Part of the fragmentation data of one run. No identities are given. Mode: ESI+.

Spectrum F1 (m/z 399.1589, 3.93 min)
Top, >70%: m/z 266.114
High, 30-70%: m/z 185.049
Mid, 10-30%: m/z 167.036 213.046 248.102 267.117
Low, <10%: m/z 186.052 195.034

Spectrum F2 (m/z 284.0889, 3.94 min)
Top, >70%: m/z 167.036 185.049
Mid, 10-30%: m/z 168.039 186.052 213.047 238.080
Low, <10%: m/z 140.022 195.034

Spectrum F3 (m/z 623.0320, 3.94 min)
Top, >70%: m/z 540.004 623.032
High, 30-70%: m/z 477.986 558.015
Mid, 10-30%: m/z 331.943 393.963 413.969 415.965 455.982 475.990 541.007
Low, <10%: m/z 183.125 229.136 255.097 269.923 289.930 290.914 333.938 351.951 353.944 373.954 457.979

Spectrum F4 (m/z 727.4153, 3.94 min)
Top, >70%: m/z 229.137 261.119 289.116
Mid, 10-30%: m/z 183.127 211.124 215.120 230.139 262.123 290.121 326.195 386.175 439.287
Low, <10%: m/z 70.026 116.040 227.086 244.113 245.099 263.125 273.120 344.171 499.260 724.400

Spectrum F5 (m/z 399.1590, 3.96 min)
Top, >70%: m/z 266.114
High, 30-70%: m/z 185.049
Mid, 10-30%: m/z 167.036 213.046 248.102 267.117
Low, <10%: m/z 186.052 195.034

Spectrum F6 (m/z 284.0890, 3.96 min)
Top, >70%: m/z 167.036 185.049
Mid, 10-30%: m/z 168.040 186.052 213.046 238.080
Low, <10%: m/z 140.022 195.033

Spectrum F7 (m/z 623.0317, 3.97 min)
Top, >70%: m/z 183.127 273.120 540.004 623.032
High, 30-70%: m/z 211.124 301.117
Mid, 10-30%: m/z 116.040 188.023 206.036 229.136 274.123 326.196 393.962 398.174 413.970 415.967 455.983 475.989 477.985 558.015
Low, <10%: m/z 70.027 302.120

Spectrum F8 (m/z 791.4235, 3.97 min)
Top, >70%: m/z 229.137 325.130
High, 30-70%: m/z 353.126
Mid, 10-30%: m/z 183.126 211.125 230.139 326.131 354.129 439.286 450.184 563.270
Low, <10%: m/z 70.026 244.113 258.048 326.196 791.421

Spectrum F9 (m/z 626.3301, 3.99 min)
Top, >70%: m/z 183.127 273.120
High, 30-70%: m/z 211.124 301.117
Mid, 10-30%: m/z 70.027 116.040 188.024 206.036 274.123 302.120 326.196 398.174 623.032
Low, <10%: m/z 184.130 212.127 229.137 399.177

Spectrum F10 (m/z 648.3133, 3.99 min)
Top, >70%: m/z 648.312
Mid, 10-30%: m/z 551.257
Low, <10%: m/z 70.027 116.040 138.025 183.128 211.123 229.136 244.112 245.107 251.120 296.091 297.122 324.086 348.180 437.182 438.170 439.172 505.250 506.251 552.260 553.267

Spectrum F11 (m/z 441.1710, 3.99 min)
Top, >70%: m/z 266.114
Mid, 10-30%: m/z 167.036 185.048 213.047 248.102 267.117 296.090
Low, <10%: m/z 195.034 212.063 280.130 294.110 297.092

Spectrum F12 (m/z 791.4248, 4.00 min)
Top, >70%: m/z 229.137 325.129
High, 30-70%: m/z 183.127 353.126
Mid, 10-30%: m/z 211.124 230.140 326.132 354.130 376.179 439.286 450.182
Low, <10%: m/z 70.027 233.111 244.113 245.096 258.046 261.109 279.121 326.195 360.179 563.271 791.419

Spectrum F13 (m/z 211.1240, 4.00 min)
Top, >70%: m/z 169.052 193.054
Mid, 10-30%: m/z 167.037 194.057
Low, <10%: m/z 70.027 98.027 115.023 138.100 140.022 154.047 166.041 168.043 170.054 183.126 185.048 192.046 211.124

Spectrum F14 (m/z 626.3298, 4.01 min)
Top, >70%: m/z 183.127 273.120
High, 30-70%: m/z 211.124 301.116
Mid, 10-30%: m/z 70.027 116.040 188.023 206.036 274.123 302.120 326.196 398.174 623.031
Low, <10%: m/z 184.130 212.127 229.137 399.177

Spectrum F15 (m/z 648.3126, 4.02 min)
Top, >70%: m/z 648.312
Mid, 10-30%: m/z 324.087 551.257
Low, <10%: m/z 70.027 116.039 183.126 211.123 217.100 229.135 244.112 251.121 280.131 296.091 297.122 326.195 348.178 349.181 437.178 438.170 505.248 506.252 552.262

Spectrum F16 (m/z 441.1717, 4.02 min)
Top, >70%: m/z 280.130
Mid, 10-30%: m/z 167.036 185.049 213.047 266.114 281.133
Low, <10%: m/z 195.034 267.117 296.090 308.127

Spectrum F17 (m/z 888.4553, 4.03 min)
Top, >70%: m/z 383.221
High, 30-70%: m/z 229.136
Mid, 10-30%: m/z 286.162 359.151 384.223
Low, <10%: m/z 155.056 230.139 337.211 360.154 360.181 473.270 506.225

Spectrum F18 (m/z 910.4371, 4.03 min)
Top, >70%: m/z 910.438
Mid, 10-30%: m/z 229.136 383.221
Low, <10%: m/z 179.058 183.127 211.124 215.119 227.084 230.095 244.113 245.099 285.110 326.197 344.173 360.182 384.225 405.206 473.272 627.347 649.334 797.353 798.357

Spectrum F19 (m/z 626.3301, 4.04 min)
Top, >70%: m/z 273.120 623.031
High, 30-70%: m/z 183.127 211.124 301.116
Mid, 10-30%: m/z 116.040 188.023 206.036 229.136 274.124 398.174 541.006 624.034
Low, <10%: m/z 70.027 184.129 212.127 302.119 326.196 478.985 540.003 559.017 622.029

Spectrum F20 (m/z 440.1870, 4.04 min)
Top, >70%: m/z 280.130
Mid, 10-30%: m/z 167.036 185.048 213.047 281.133
Low, <10%: m/z 195.034 308.126

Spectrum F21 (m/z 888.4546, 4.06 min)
Top, >70%: m/z 229.136 383.220
High, 30-70%: m/z 244.111 360.185
Mid, 10-30%: m/z 70.026 183.129 211.123 215.118 217.114 227.083 230.095 245.099 263.123 286.161 326.196 344.172 359.150 365.210 384.223 473.271 583.323 627.347

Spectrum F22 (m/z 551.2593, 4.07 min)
Top, >70%: m/z 280.130
Mid, 10-30%: m/z 244.112 281.133 308.127
Low, <10%: m/z 147.050 185.049 213.046 264.098 292.095 309.130

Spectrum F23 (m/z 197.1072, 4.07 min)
Top, >70%: m/z 154.047
High, 30-70%: m/z 70.026 98.026 108.036 124.082 169.109 197.106
Mid, 10-30%: m/z 72.042 126.048 141.110 153.038 155.048
Low, <10%: m/z 91.021 100.043 107.028 109.041 111.997 121.046 122.053 136.997 179.091 180.079

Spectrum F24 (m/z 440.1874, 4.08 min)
Top, >70%: m/z 280.130
Mid, 10-30%: m/z 167.037 185.049 213.046 281.133
Low, <10%: m/z 70.027 116.040 183.127 195.034 195.094 211.124 214.051 267.133 308.127 324.123

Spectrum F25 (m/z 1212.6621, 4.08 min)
Top, >70%: m/z 594.324
High, 30-70%: m/z 365.208 583.321
Mid, 10-30%: m/z 230.096 337.212 366.212 455.261 472.238 584.324 595.327 609.341 838.447 926.504 927.504
Low, <10%: m/z 287.161 342.170 344.169 440.243 596.329 839.455 869.501 870.496

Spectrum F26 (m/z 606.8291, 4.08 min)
Top, >70%: m/z 230.095
High, 30-70%: m/z 136.048 229.136 337.212 344.171 365.208
Mid, 10-30%: m/z 70.027 116.040 120.051 155.055 183.127 199.086 211.125 213.068 217.114 227.083 229.100 245.111 252.118 342.169 455.262 583.318

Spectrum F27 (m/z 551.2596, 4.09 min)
Top, >70%: m/z 280.131
Mid, 10-30%: m/z 244.112 281.134 308.127
Low, <10%: m/z 147.050 185.049 213.046 264.099 309.130

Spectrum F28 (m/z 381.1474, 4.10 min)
Top, >70%: m/z 105.001
Mid, 10-30%: m/z 106.005 209.097 231.106 304.107 381.148
Low, <10%: m/z 120.052 146.008 163.037 167.036 185.047 186.081 280.130

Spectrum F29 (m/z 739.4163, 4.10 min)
Top, >70%: m/z 229.137 273.120 301.117
Mid, 10-30%: m/z 183.127 211.124 230.140 274.122 302.120 398.174 407.197
Low, <10%: m/z 70.027 206.036 399.178 439.286 473.274

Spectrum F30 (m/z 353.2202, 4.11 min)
Top, >70%: m/z 353.220
High, 30-70%: m/z 351.204
Mid, 10-30%: m/z 158.067 175.097 208.091 254.102 259.154 298.225 335.206
Low, <10%: m/z 70.026 110.039 116.039 183.122 185.110 193.076 203.086 207.092 211.029 229.048 291.075 310.107 340.246

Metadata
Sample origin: Staphylococcus sp.
MS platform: impact HD
Study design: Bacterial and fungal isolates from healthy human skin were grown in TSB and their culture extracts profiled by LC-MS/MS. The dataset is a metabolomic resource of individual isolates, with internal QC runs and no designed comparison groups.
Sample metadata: extract: SPE HLB, 100% MeOH elution; material: culture extract of skin isolate; setting: human skin isolate; medium: TSB
Data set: Human Skin Microbiome Isolates
Repository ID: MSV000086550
